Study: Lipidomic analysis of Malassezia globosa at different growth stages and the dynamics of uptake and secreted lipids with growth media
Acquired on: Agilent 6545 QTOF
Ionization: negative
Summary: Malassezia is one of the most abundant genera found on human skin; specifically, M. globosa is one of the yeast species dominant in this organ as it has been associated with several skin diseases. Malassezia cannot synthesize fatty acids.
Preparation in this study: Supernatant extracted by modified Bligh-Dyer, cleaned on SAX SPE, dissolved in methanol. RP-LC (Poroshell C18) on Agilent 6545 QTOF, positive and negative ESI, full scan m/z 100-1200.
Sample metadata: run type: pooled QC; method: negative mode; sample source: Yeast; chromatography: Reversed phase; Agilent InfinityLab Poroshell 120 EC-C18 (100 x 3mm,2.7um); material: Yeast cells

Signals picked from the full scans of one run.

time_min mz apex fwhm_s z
0.94 373.241 2.2e3 2 -
0.94 387.149 1.7e3 2 -
0.94 970.611 1.5e3 1 -
0.94 211.114 1.5e3 3 -
0.94 819.493 1.2e3 2 -
0.94 211.134 1.1e3 4 -
0.95 403.250 2.0e3 5 -
0.95 109.041 1.9e3 2 -
0.95 490.318 1.1e3 2 -
0.95 354.235 1.1e3 2 -
0.95 999.619 1.1e3 2 1
0.95 165.056 1.7e3 3 -
0.95 569.310 1.1e3 2 -
0.96 460.308 1.6e3 2 -
0.96 434.292 1.6e3 3 -
0.96 345.229 1.3e3 6 -
0.96 359.282 1.3e3 2 -
0.96 426.266 2.9e3 2 -
0.96 463.306 2.2e3 5 -
0.96 394.888 1.4e3 2 -
0.96 439.011 1.2e3 2 -
0.97 505.329 2.2e3 2 -
0.97 265.875 1.8e3 4 -
0.97 495.314 1.8e3 3 -
0.97 940.630 1.6e3 2 -
0.97 1390.898 1.3e3 5 -
0.97 949.615 1.1e3 2 -
0.97 516.294 1.6e3 2 -
0.97 433.261 1.6e3 2 -
0.97 486.283 1.5e3 3 -
0.97 590.317 1.4e3 3 -
0.97 134.007 1.2e3 3 -
0.97 913.619 1.1e3 5 -
0.98 904.612 2.5e3 2 -
0.98 263.877 2.0e3 4 -
0.98 535.324 1.9e3 3 -
0.98 589.324 1.9e3 9 -
0.98 911.602 1.7e3 3 1
0.98 935.579 1.7e3 4 1
0.98 560.330 1.6e3 6 -
0.98 533.313 1.6e3 3 -
0.98 1368.911 1.2e3 2 1
0.98 1354.925 1.6e3 2 1
0.98 479.266 1.5e3 2 -
0.98 606.325 1.4e3 3 -
0.98 167.975 1.3e3 3 -
0.98 743.498 1.1e3 7 -
0.98 452.319 1.1e3 2 -
0.99 104.997 1.1e3 9 -
1.00 485.287 1.2e3 4 -
1.00 520.311 1.8e3 5 -
1.01 893.591 1.5e3 3 1
1.01 637.138 1.5e3 4 -
1.01 157.015 1.2e3 10 -
1.01 353.201 1.0e3 4 -
1.01 441.243 3.2e3 2 1
1.01 880.577 2.2e3 3 1
1.01 131.014 2.1e3 9 -
1.01 468.260 1.6e3 1 -
1.02 255.161 1.3e3 3 -
1.02 593.407 1.4e3 2 1
1.02 841.548 1.2e3 1 -
1.02 490.319 1.0e3 3 -
1.03 561.323 2.7e3 5 -
1.03 746.470 1.6e3 4 -
1.03 259.192 1.6e3 5 -
1.03 213.131 1.5e3 1 -
1.03 605.327 1.1e3 6 -
1.03 548.232 2.8e3 4 -
1.03 590.317 1.5e3 4 -
1.03 870.542 1.1e3 9 1
1.03 1370.921 1.1e3 5 -
1.04 714.464 2.8e3 5 -
1.04 474.305 2.1e3 3 -
1.04 538.322 1.2e3 6 -
1.04 975.616 1.0e3 5 1
1.05 643.439 1.5e3 3 -
1.05 538.308 1.5e3 4 -
1.05 890.722 1.3e3 2 -
1.05 802.518 1.2e3 5 -
1.05 537.242 1.2e3 4 -
1.05 445.225 1.1e3 3 -
1.05 922.620 1.5e3 5 -
1.05 890.618 1.4e3 3 -
1.05 965.611 1.2e3 4 1
1.05 1369.306 1.1e3 3 1
1.06 742.495 1.9e3 8 -
1.06 1354.924 1.3e3 4 1
1.06 445.283 1.2e3 4 -
1.06 724.487 1.2e3 7 1
1.06 891.586 1.1e3 3 -
1.06 949.616 1.0e3 5 1
1.06 549.235 1.5e3 5 -
1.06 496.308 1.4e3 4 -
1.06 786.521 1.2e3 8 -
1.06 445.196 1.2e3 4 -
1.06 758.489 1.1e3 8 1
1.06 584.320 1.1e3 3 -
1.07 1368.917 2.8e3 5 1
1.07 231.161 2.5e3 3 -
